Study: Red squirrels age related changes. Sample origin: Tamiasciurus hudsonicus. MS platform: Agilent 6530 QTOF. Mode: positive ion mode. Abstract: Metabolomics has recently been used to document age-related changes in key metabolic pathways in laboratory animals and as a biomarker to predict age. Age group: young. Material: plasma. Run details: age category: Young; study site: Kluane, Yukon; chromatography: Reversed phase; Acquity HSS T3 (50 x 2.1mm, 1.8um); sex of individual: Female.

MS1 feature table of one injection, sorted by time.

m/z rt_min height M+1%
647.465 22.96 1.4e4 37
549.379 22.96 1.4e4 -
497.356 22.96 1.4e4 -
614.441 22.96 1.4e4 -
496.343 22.96 1.3e4 -
542.327 22.96 9.8e3 -
367.219 22.96 9.7e3 -
545.379 22.96 9.4e3 -
625.445 22.96 8.8e3 -
691.497 22.96 8.5e3 -
561.391 22.96 8.2e3 41
923.702 22.96 8.0e3 59
451.245 22.96 7.7e3 -
519.344 22.96 7.5e3 -
371.166 22.96 7.4e3 -
643.433 22.96 7.1e3 -
267.267 22.96 7.1e3 -
368.207 22.96 6.9e3 -
780.552 22.96 6.9e3 50
607.448 22.96 6.4e3 62
808.580 22.96 6.1e3 56
507.367 22.96 6.0e3 -
611.430 22.96 5.9e3 52
459.344 22.96 5.9e3 -
597.439 22.96 5.8e3 -
634.466 22.96 5.8e3 -
646.458 22.96 5.2e3 -
432.196 22.96 5.0e3 -
632.456 22.96 4.8e3 -
589.441 22.96 4.8e3 -
167.070 22.96 4.3e3 -
541.385 22.96 4.3e3 -
641.420 22.96 4.3e3 -
635.456 22.96 4.2e3 -
481.361 22.96 4.2e3 -
782.568 22.96 4.1e3 -
692.491 22.96 4.1e3 -
598.470 22.96 4.0e3 -
565.514 22.96 3.9e3 -
687.493 22.96 3.9e3 63
